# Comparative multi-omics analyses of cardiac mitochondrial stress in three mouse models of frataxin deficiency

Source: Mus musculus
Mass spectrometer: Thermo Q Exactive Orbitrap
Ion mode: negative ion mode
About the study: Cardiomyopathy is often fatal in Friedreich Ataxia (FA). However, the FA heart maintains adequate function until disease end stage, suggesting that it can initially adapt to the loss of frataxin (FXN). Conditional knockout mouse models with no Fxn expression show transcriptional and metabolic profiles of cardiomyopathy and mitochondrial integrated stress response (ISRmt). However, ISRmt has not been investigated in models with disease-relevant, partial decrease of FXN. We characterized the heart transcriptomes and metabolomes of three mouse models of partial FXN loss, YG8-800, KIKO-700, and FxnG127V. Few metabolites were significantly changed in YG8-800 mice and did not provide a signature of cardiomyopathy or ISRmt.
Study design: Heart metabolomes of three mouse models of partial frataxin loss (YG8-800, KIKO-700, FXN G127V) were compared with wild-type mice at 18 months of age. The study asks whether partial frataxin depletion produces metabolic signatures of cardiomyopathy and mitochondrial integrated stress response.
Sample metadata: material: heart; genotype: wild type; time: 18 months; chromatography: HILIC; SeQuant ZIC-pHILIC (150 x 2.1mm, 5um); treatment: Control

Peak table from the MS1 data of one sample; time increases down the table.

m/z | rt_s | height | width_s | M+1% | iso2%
241.073 | 177 | 3.1e5 | 9 | 14 | -
252.080 | 177 | 1.1e5 | 5 | - | -
243.171 | 177 | 1.1e5 | 5 | - | -
209.082 | 177 | 7.6e4 | 5 | - | -
185.118 | 177 | 6.5e4 | 12 | - | -
254.077 | 177 | 4.4e4 | 5 | - | -
125.097 | 177 | 4.0e4 | 5 | - | -
229.144 | 177 | 3.6e4 | 8 | - | -
211.098 | 177 | 3.2e4 | 21 | - | -
139.076 | 177 | 2.9e4 | 6 | - | -
154.037 | 177 | 2.6e4 | 47 | - | -
171.103 | 179 | 2.2e5 | 10 | 9 | -
169.087 | 179 | 7.8e4 | 6 | - | -
201.113 | 179 | 6.1e4 | 8 | - | -
155.071 | 179 | 5.9e4 | 9 | - | -
183.103 | 179 | 5.0e4 | 6 | - | -
185.028 | 179 | 3.9e4 | 7 | - | -
346.224 | 179 | 3.9e4 | 5 | - | -
186.113 | 179 | 3.8e4 | 5 | - | -
196.025 | 179 | 3.6e4 | 9 | - | -
213.150 | 179 | 3.5e4 | 12 | - | -
189.113 | 179 | 3.4e4 | 8 | - | -
154.062 | 179 | 3.3e4 | 39 | - | -
199.134 | 179 | 3.1e4 | 8 | - | -
213.113 | 179 | 3.1e4 | 8 | - | -
199.098 | 179 | 2.9e4 | 18 | - | -
416.265 | 179 | 2.7e4 | 6 | - | -
230.997 | 180 | 2.5e5 | 8 | - | -
145.087 | 180 | 2.4e5 | 5 | - | -
122.072 | 180 | 1.6e5 | 9 | - | -
514.284 | 180 | 1.3e5 | 8 | 32 | -
127.076 | 180 | 8.7e4 | 7 | - | -
168.005 | 180 | 8.5e4 | 7 | - | -
401.156 | 180 | 8.2e4 | 7 | - | -
175.098 | 180 | 7.2e4 | 7 | - | -
207.012 | 180 | 4.9e4 | 5 | - | -
199.061 | 180 | 4.7e4 | 5 | - | -
203.129 | 180 | 3.6e4 | 8 | - | -
305.173 | 180 | 3.0e4 | 8 | - | -
331.192 | 180 | 2.6e4 | 7 | - | -
134.895 | 181 | 2.1e5 | 48 | - | -
194.906 | 181 | 7.9e4 | 21 | - | -
187.134 | 181 | 6.6e4 | 9 | - | -
390.250 | 181 | 4.9e4 | 8 | - | -
117.929 | 181 | 2.7e4 | 36 | - | -
122.025 | 183 | 1.4e5 | 23 | - | -
228.160 | 183 | 7.7e4 | 9 | - | -
232.065 | 183 | 7.5e4 | 8 | - | -
118.918 | 183 | 6.8e4 | 17 | - | -
334.056 | 183 | 2.6e4 | 12 | - | -
211.134 | 184 | 1.2e5 | 10 | 12 | -
332.059 | 184 | 6.6e4 | 12 | - | -
145.077 | 184 | 2.7e4 | 8 | - | -
116.929 | 185 | 2.4e5 | 44 | - | -
356.103 | 187 | 2.5e5 | 18 | 16 | -
296.082 | 187 | 7.5e4 | 18 | - | -
229.156 | 188 | 3.4e4 | 14 | - | -
112.954 | 189 | 9.9e4 | 14 | - | -
172.991 | 190 | 3.8e5 | 8 | 10 | 42
194.989 | 190 | 2.6e5 | 14 | 4 | -
152.978 | 190 | 9.4e4 | 10 | - | -
234.981 | 190 | 3.3e4 | 12 | - | -
226.978 | 192 | 3.7e5 | 12 | 6 | -
197.963 | 192 | 3.4e5 | 10 | - | -
248.960 | 192 | 2.8e5 | 9 | - | -
170.944 | 192 | 1.4e5 | 12 | - | -
101.981 | 192 | 6.1e4 | 17 | - | -
103.976 | 192 | 4.2e4 | 10 | - | -
122.025 | 193 | 1.4e5 | 22 | - | -
112.989 | 194 | 1.7e5 | 16 | - | -
167.035 | 194 | 4.6e4 | 22 | - | -
165.056 | 194 | 4.5e4 | 31 | - | -
155.002 | 199 | 3.2e5 | 17 | - | -
149.988 | 199 | 8.2e4 | 135 | - | -
109.000 | 201 | 4.8e4 | 6 | - | -
172.098 | 201 | 4.5e4 | 38 | - | -
209.990 | 203 | 1.2e5 | 17 | - | -
181.062 | 203 | 7.7e4 | 18 | - | -
204.970 | 205 | 1.1e5 | 187 | - | -
215.038 | 206 | 3.9e5 | 17 | 8 | 7
155.017 | 206 | 1.7e5 | 17 | - | -
118.904 | 206 | 1.2e5 | 12 | - | -
116.907 | 206 | 1.2e5 | 12 | - | -
160.897 | 206 | 5.7e4 | 12 | - | -
120.901 | 206 | 4.3e4 | 10 | - | -
162.894 | 207 | 6.2e4 | 10 | - | -
151.008 | 207 | 2.7e4 | 34 | - | -
304.079 | 211 | 9.0e4 | 20 | - | -
301.104 | 213 | 2.2e5 | 23 | - | -
277.060 | 214 | 3.4e5 | 21 | 11 | 31
241.083 | 215 | 3.2e5 | 23 | 13 | -
300.182 | 215 | 8.5e4 | 44 | 21 | -
262.929 | 215 | 2.8e4 | 254 | - | -
151.008 | 215 | 2.7e4 | 24 | - | -
125.036 | 217 | 1.2e5 | 35 | - | -
109.000 | 217 | 5.1e4 | 24 | - | -
302.107 | 217 | 3.3e4 | 23 | - | -
174.023 | 219 | 3.0e4 | 17 | - | -
149.061 | 222 | 2.0e5 | 28 | 11 | -
122.025 | 223 | 1.4e5 | 19 | - | -
183.926 | 223 | 1.0e5 | 9 | - | -
220.887 | 223 | 6.5e4 | 7 | - | -
222.884 | 223 | 3.6e4 | 7 | - | -
185.924 | 223 | 3.2e4 | 9 | - | -
165.078 | 223 | 2.6e4 | 16 | - | -
151.051 | 227 | 1.2e5 | 19 | - | -
253.018 | 227 | 3.2e4 | 12 | - | -
211.072 | 230 | 5.8e4 | 16 | - | -
235.093 | 230 | 3.1e4 | 16 | - | -
175.072 | 231 | 1.5e5 | 15 | - | -
308.100 | 234 | 1.0e5 | 20 | 13 | -
206.050 | 234 | 3.4e4 | 19 | - | -
284.055 | 235 | 4.0e4 | 22 | - | -
248.079 | 238 | 1.1e5 | 22 | - | -
155.002 | 240 | 3.4e5 | 28 | - | -
122.025 | 242 | 1.4e5 | 42 | - | -
109.000 | 244 | 5.2e4 | 30 | - | -
149.947 | 244 | 2.8e4 | 26 | - | -
159.066 | 245 | 7.5e4 | 23 | - | -
151.021 | 249 | 2.7e4 | 206 | - | -
131.071 | 250 | 3.7e5 | 23 | 7 | -
135.045 | 252 | 2.2e5 | 27 | - | -
109.001 | 252 | 5.5e4 | 19 | - | -
151.008 | 252 | 2.6e4 | 33 | - | -
155.002 | 253 | 3.1e5 | 8 | - | -
139.007 | 253 | 7.3e4 | 14 | - | -
156.965 | 254 | 4.2e4 | 270 | - | -
121.944 | 259 | 7.6e4 | 121 | - | -
159.030 | 260 | 5.5e4 | 37 | - | -
165.055 | 260 | 5.0e4 | 24 | - | -
119.947 | 263 | 2.1e5 | 125 | - | -
150.042 | 263 | 3.0e4 | 23 | - | -
92.928 | 265 | 6.2e4 | 113 | - | -
94.925 | 267 | 4.0e4 | 120 | - | -
116.934 | 269 | 3.4e5 | 12 | - | -
123.902 | 269 | 3.1e5 | 12 | - | -
122.025 | 269 | 1.4e5 | 23 | - | -
146.908 | 269 | 7.7e4 | 12 | - | -
169.834 | 269 | 7.2e4 | 14 | - | -
167.837 | 269 | 6.9e4 | 11 | - | -
203.869 | 269 | 5.2e4 | 7 | - | -
205.867 | 269 | 4.0e4 | 7 | - | -
214.833 | 269 | 3.9e4 | 8 | - | -
103.957 | 269 | 3.7e4 | 12 | - | -
171.831 | 269 | 3.3e4 | 12 | - | -
160.868 | 269 | 2.6e4 | 12 | - | -
155.002 | 271 | 3.3e5 | 18 | - | -
147.947 | 271 | 1.3e5 | 12 | - | -
125.900 | 271 | 1.0e5 | 14 | - | -
158.871 | 271 | 4.4e4 | 12 | - | -
127.897 | 271 | 4.3e4 | 9 | - | -
212.835 | 271 | 4.2e4 | 7 | - | -
148.906 | 271 | 3.5e4 | 12 | - | -
166.051 | 271 | 3.4e4 | 42 | - | -
132.868 | 271 | 2.8e4 | 15 | - | -
149.945 | 272 | 7.1e4 | 9 | - | -
151.009 | 276 | 2.6e4 | 56 | - | -
172.098 | 279 | 3.3e4 | 31 | - | -
227.067 | 280 | 3.6e5 | 18 | 10 | -
287.088 | 280 | 1.8e5 | 18 | 12 | -
101.061 | 282 | 1.7e5 | 50 | - | -
290.063 | 282 | 1.5e5 | 16 | - | -
149.989 | 282 | 7.6e4 | 76 | - | -
179.035 | 283 | 7.8e4 | 26 | - | -
485.178 | 283 | 6.4e4 | 15 | - | -
122.072 | 284 | 7.7e4 | 141 | - | -
261.134 | 284 | 4.6e4 | 30 | - | -
139.077 | 284 | 2.6e4 | 14 | - | -
210.044 | 286 | 2.0e5 | 18 | 9 | -
193.023 | 286 | 2.9e4 | 12 | - | -
155.002 | 288 | 3.1e5 | 5 | - | -
147.066 | 294 | 2.7e4 | 15 | - | -
158.082 | 295 | 1.1e5 | 41 | - | -
138.031 | 295 | 2.9e4 | 76 | - | -
192.067 | 299 | 7.3e4 | 19 | - | -
109.000 | 299 | 5.4e4 | 56 | - | -
149.946 | 299 | 3.4e4 | 46 | - | -
194.049 | 299 | 3.4e4 | 15 | - | -
109.001 | 303 | 4.8e4 | 14 | - | -
233.103 | 306 | 3.6e5 | 20 | 11 | -
125.900 | 307 | 2.6e4 | 19 | - | -
131.071 | 309 | 2.2e5 | 16 | 8 | -
188.002 | 309 | 1.5e5 | 11 | - | -
149.001 | 309 | 5.6e4 | 11 | - | -
168.005 | 309 | 5.5e4 | 7 | - | -
192.991 | 309 | 3.2e4 | 12 | - | -
194.906 | 309 | 2.6e4 | 96 | - | -
228.070 | 310 | 2.8e4 | 12 | - | -
85.004 | 313 | 4.7e4 | 83 | - | -
218.122 | 313 | 3.1e4 | 21 | - | -
159.102 | 317 | 4.7e4 | 20 | - | -
87.045 | 318 | 1.4e5 | 24 | - | -
149.989 | 318 | 6.2e4 | 79 | - | -
290.161 | 319 | 3.8e4 | 18 | - | -
109.000 | 321 | 5.0e4 | 17 | - | -
125.900 | 321 | 3.5e4 | 20 | - | -
141.011 | 321 | 3.1e4 | 25 | - | -
158.118 | 322 | 5.5e4 | 16 | - | -
149.010 | 322 | 5.1e4 | 215 | - | -
186.150 | 322 | 4.3e4 | 15 | - | -
